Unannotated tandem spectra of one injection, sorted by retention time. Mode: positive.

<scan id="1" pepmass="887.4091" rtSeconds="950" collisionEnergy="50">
<masses>822.0778 767.7452 726.6689 153.1622 129.1026 120.0808 110.0716</masses>
<heights>29 27 32 26 48 42 100</heights>
</scan>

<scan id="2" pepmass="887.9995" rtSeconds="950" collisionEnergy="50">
<masses>641.7120 129.1026 120.0809 110.0711</masses>
<heights>18 39 35 100</heights>
</scan>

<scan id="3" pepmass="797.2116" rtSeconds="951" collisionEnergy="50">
<masses>792.4233 772.9268 772.4261 768.4471 767.4391 749.4416 737.3984 727.3832 726.3868 693.3908 656.3754 655.3611 654.3552 637.3237 621.3403 612.3759 566.3027 554.2942 553.3108 546.2606 538.2278 527.7994 524.2444 467.1884 466.2755 428.2441 412.2248 405.2250</masses>
<heights>22 39 38 53 79 40 24 22 23 45 21 36 100 35 23 19 20 31 57 28 33 24 28 48 21 19 26 20</heights>
</scan>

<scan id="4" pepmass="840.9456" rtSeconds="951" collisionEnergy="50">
<masses>820.4790 813.4252 791.4082 772.9238 772.4301 768.4424 767.4399 750.4334 749.4409 655.3593 654.3569 637.3356 636.8446 607.3537 554.2878 553.3080 538.2256 524.2468 476.2617 467.1889 466.2788 445.2107 441.1977 405.2278 400.1618</masses>
<heights>37 21 26 29 38 42 76 21 40 26 100 40 26 26 29 53 23 29 36 39 21 24 30 21 36</heights>
</scan>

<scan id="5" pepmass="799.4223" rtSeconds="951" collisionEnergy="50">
<masses>786.4203 767.4424 749.4490 655.3566 654.3536 553.3121</masses>
<heights>38 86 56 47 100 49</heights>
</scan>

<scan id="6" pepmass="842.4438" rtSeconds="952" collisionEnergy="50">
<masses>802.6707 768.4404 767.4371 654.3667 527.8005 499.2690 423.7160</masses>
<heights>100 90 93 81 78 86 73</heights>
</scan>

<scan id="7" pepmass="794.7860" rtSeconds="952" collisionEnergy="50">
<masses>511.2960 386.8495 142.9203 110.0714 86.0963 84.0806</masses>
<heights>53 37 37 100 44 55</heights>
</scan>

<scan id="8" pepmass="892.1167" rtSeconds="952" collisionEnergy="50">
<masses>767.4404 654.3599 593.2968</masses>
<heights>100 76 50</heights>
</scan>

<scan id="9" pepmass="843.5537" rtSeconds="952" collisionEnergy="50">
<masses>807.4200 768.4412 767.4458 749.4369 728.9000 654.3602 563.3029 553.3134 538.2231 441.1871</masses>
<heights>61 28 72 38 32 100 36 63 31 34</heights>
</scan>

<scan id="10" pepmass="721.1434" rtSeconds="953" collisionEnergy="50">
<masses>647.6221 574.2887 548.9749 547.2828 530.2759 524.8082 506.9767 486.3025 475.0923 436.8891 425.9934</masses>
<heights>78 95 70 73 69 75 67 100 70 91 86</heights>
</scan>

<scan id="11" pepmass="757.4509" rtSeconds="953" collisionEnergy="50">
<masses>749.4326 736.3890 706.4192 655.3535 654.3588 637.3271 593.3271 467.1856 466.2785 400.1580</masses>
<heights>39 26 22 31 100 29 27 34 24 25</heights>
</scan>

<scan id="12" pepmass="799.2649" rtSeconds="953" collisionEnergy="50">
<masses>797.5970 654.3519 530.3019 467.1841</masses>
<heights>62 100 53 58</heights>
</scan>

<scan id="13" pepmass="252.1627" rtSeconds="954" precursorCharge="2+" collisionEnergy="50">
<masses>457.8591 440.5834 375.2229 333.5147 330.0414 311.9164 228.4339 228.1682 183.1496 169.0974 133.6158 129.1023 117.1026 101.6826 100.0760 95.1755 88.9315 84.0806 84.0444 64.2864 62.5248</masses>
<heights>8 7 11 7 8 8 10 9 9 10 9 10 31 7 31 6 8 100 9 7 7</heights>
</scan>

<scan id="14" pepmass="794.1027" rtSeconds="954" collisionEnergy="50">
<masses>140.9616 129.1019 110.0715 84.0809</masses>
<heights>25 32 100 59</heights>
</scan>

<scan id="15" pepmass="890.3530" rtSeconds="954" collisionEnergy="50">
<masses>879.8134 866.5111 813.4241 795.4156 772.4232 768.4449 767.4416 750.4367 749.4463 727.3885 726.3843 693.3886 655.3643 654.3583 637.3284 554.2939 553.3085 546.2587 528.2446 527.7999 524.2477 497.2164 476.2663 467.1895 466.2766 449.2561 441.1911 400.1613</masses>
<heights>21 47 20 23 33 42 97 27 33 20 24 26 31 100 28 24 55 27 21 22 34 21 22 36 22 21 28 27</heights>
</scan>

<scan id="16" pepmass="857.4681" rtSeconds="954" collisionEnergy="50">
<masses>857.4618 816.9545 789.9781 780.1578 636.3365</masses>
<heights>100 76 97 83 79</heights>
</scan>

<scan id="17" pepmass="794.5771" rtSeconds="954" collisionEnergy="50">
<masses>599.5605 550.1011 291.9366 190.0777 124.9213 124.8431 110.0713 86.0964 84.0808</masses>
<heights>47 45 47 44 41 42 100 53 65</heights>
</scan>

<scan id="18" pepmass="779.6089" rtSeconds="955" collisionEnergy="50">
<masses>985.7058 915.4866 891.5370</masses>
<heights>93 100 81</heights>
</scan>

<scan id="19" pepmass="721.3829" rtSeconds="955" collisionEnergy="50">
<masses>654.3685 514.3060</masses>
<heights>100 53</heights>
</scan>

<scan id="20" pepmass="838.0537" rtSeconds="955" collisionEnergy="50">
<masses>168.0839 129.1020 120.0808 110.0713</masses>
<heights>30 52 44 100</heights>
</scan>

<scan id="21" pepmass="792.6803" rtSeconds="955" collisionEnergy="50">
<masses>713.5573 528.6807 110.0718 84.0807</masses>
<heights>52 50 49 100</heights>
</scan>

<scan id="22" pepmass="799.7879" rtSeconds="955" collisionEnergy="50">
<masses>767.4499 654.3599 592.3232 538.2219 488.2739</masses>
<heights>84 100 48 45 48</heights>
</scan>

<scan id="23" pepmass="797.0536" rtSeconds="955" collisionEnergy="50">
<masses>791.4261 777.4265 772.9279 772.4243 768.4438 767.4404 749.4462 729.4113 693.3830 692.7070 656.3676 655.3598 654.3563 637.3328 636.3518 577.3340 553.3090 546.2566 538.2255 524.2422 467.1885 466.2755 400.1609</masses>
<heights>41 20 22 24 40 100 29 24 24 18 37 33 95 38 18 21 43 19 29 20 48 22 19</heights>
</scan>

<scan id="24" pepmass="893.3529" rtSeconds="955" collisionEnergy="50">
<masses>865.1487 768.4440 767.4413 736.3884 654.3558 637.3284 601.3193 554.3111 553.3116 472.2538</masses>
<heights>39 67 100 32 97 36 32 30 58 33</heights>
</scan>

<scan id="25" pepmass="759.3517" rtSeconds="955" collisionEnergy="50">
<masses>757.3964 654.3555 428.2543</masses>
<heights>64 100 54</heights>
</scan>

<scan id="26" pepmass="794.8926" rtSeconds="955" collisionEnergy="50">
<masses>294.7830 188.0041 142.0615 110.0713 94.0893 84.0809</masses>
<heights>31 34 37 100 38 77</heights>
</scan>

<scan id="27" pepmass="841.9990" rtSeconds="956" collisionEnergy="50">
<masses>820.4697 772.9283 772.4218 768.4468 767.4400 750.4162 749.4483 726.3716 690.3668 655.3668 654.3624 641.3403 637.3338 636.3419 629.3247 621.3430 593.3365 582.2979 554.2829 553.3091 536.2709 528.2482 524.2460 497.2169 484.2896 480.2521 467.1852 425.2174</masses>
<heights>34 30 38 48 100 26 25 24 21 23 96 23 36 22 21 33 20 25 23 58 21 27 34 22 25 20 49 33</heights>
</scan>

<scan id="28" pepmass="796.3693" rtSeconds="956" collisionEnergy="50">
<masses>767.4372 654.3552 636.8441 480.1897</masses>
<heights>50 100 36 29</heights>
</scan>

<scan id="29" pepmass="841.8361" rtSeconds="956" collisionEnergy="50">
<masses>831.4634 820.4862 813.4153 795.4154 791.4037 772.9263 772.4249 768.4504 767.4392 749.4382 736.4044 729.4055 726.3841 655.3601 654.3568 637.3313 636.8476 621.3422 554.2954 553.3107 538.2274 524.2455 493.2677 467.1907 466.2728 449.2511 400.1632</masses>
<heights>20 51 25 24 22 24 35 41 89 23 21 26 25 37 100 45 29 22 23 45 31 24 20 43 24 24 22</heights>
</scan>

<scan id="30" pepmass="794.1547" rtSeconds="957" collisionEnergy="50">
<masses>202.4005 184.4379 114.2984 111.6130 110.0716 90.7868 86.0962 84.0807</masses>
<heights>61 67 48 60 83 61 55 100</heights>
</scan>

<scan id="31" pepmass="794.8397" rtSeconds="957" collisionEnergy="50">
<masses>572.0821 508.7336 129.1031 110.0714 86.0965 84.0808</masses>
<heights>46 40 39 100 55 53</heights>
</scan>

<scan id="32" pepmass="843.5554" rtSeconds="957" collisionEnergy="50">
<masses>767.4359 684.3680 654.3602 545.2731 497.2108 488.2611 476.2546 405.2291</masses>
<heights>85 40 100 32 36 37 42 42</heights>
</scan>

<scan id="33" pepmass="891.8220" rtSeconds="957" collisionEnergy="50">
<masses>768.4377 767.4410 712.2322 654.3609 610.2916 466.2603 417.6727</masses>
<heights>75 94 43 100 40 40 38</heights>
</scan>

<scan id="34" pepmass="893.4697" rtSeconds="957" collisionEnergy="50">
<masses>866.5007 842.4688 813.4189 768.4431 767.4341 736.3882 654.3539 553.3065 441.1993</masses>
<heights>100 72 56 80 91 54 96 79 61</heights>
</scan>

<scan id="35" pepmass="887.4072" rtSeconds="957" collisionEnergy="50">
<masses>741.0403</masses>
<heights>100</heights>
</scan>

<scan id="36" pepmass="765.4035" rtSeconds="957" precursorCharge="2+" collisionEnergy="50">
<masses>1218.6962 1203.0592 1130.8149 894.9086 840.3376 763.1053 625.3969 455.2377 374.8593 293.0152 180.7099</masses>
<heights>100 77 85 78 99 98 92 83 92 81 76</heights>
</scan>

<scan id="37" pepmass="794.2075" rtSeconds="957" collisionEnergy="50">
<masses>381.0186 241.2920 136.0763 110.0715 105.1040 86.0966 84.0808</masses>
<heights>46 41 43 100 37 47 47</heights>
</scan>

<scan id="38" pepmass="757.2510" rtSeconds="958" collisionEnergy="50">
<masses>755.5165 754.9117 749.4399 714.3695 665.5688 654.3624 553.3135 524.2420 476.2618 467.1902 466.2788 449.2454</masses>
<heights>30 31 42 31 25 100 52 26 29 40 26 25</heights>
</scan>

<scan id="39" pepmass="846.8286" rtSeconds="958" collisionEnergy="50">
<masses>767.4427 723.4417 671.3812 484.6588</masses>
<heights>100 64 57 62</heights>
</scan>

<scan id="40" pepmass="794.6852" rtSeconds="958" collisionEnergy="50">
<masses>731.6069 508.9022 479.2965 381.6999 360.1667 248.9903 234.0375 146.8643 144.0918 110.0713 86.0964 84.0808</masses>
<heights>42 39 37 39 38 43 37 40 39 100 51 74</heights>
</scan>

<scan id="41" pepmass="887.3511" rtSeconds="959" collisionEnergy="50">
<masses>136.0761 132.0032 129.1027 120.0814 110.0710</masses>
<heights>18 11 28 27 100</heights>
</scan>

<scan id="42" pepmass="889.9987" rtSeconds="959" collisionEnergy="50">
<masses>866.5031 864.4388 851.4694 831.4695 831.1562 827.4408 820.4820 813.4294 791.4119 777.4246 772.4226 767.4468 753.3901 749.4444 726.3903 699.4056 654.3578 636.8453 612.3934 595.3403 582.2864 553.3107 546.2549 524.2490 497.2102 484.2860 467.1888 445.2140</masses>
<heights>39 23 22 21 22 27 37 36 22 24 34 77 24 23 24 22 100 22 23 21 24 64 21 25 26 22 39 21</heights>
</scan>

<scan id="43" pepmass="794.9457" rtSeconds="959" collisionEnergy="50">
<masses>199.0597 120.0807 110.0715 84.0806</masses>
<heights>45 53 100 69</heights>
</scan>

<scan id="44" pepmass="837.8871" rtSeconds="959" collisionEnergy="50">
<masses>719.9702 274.0323 244.9040 227.9650 129.1024 120.0811 110.0717</masses>
<heights>32 31 28 27 33 40 100</heights>
</scan>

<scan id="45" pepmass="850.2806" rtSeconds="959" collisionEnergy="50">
<masses>767.4453 654.3596 476.1173 428.6360</masses>
<heights>69 100 69 65</heights>
</scan>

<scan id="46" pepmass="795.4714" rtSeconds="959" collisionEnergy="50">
<masses>460.3107 410.1957 199.9620 167.8933 110.0713 84.0808</masses>
<heights>60 48 56 56 100 64</heights>
</scan>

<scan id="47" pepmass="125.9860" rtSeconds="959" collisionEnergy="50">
<masses>108.0446 84.9598 44.0520</masses>
<heights>100 31 28</heights>
</scan>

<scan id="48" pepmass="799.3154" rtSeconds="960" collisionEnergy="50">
<masses>767.4515 655.3751 654.3563 553.3138 493.4311</masses>
<heights>100 63 68 75 55</heights>
</scan>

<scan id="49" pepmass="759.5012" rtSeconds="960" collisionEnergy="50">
<masses>654.3574 493.2404 431.5934</masses>
<heights>100 68 64</heights>
</scan>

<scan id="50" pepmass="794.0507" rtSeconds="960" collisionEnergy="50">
<masses>275.1849 228.4363 133.5881 110.0712 90.4437 84.0807</masses>
<heights>46 44 44 100 37 84</heights>
</scan>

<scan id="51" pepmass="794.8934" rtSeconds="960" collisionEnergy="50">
<masses>760.0924 705.3826 198.9189 110.0718 86.0966 84.0806</masses>
<heights>44 43 48 100 59 65</heights>
</scan>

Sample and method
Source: Homo sapiens (uninfected)
Acquired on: Thermo Orbitrap Exploris 240
This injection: material: red blood cells; time: 8 h; health: uninfected; dose: 41 µM; chromatography: HILIC; Atlantis Premier BEH Z-HILIC (100 x 2.1mm, 1.7um)
Study: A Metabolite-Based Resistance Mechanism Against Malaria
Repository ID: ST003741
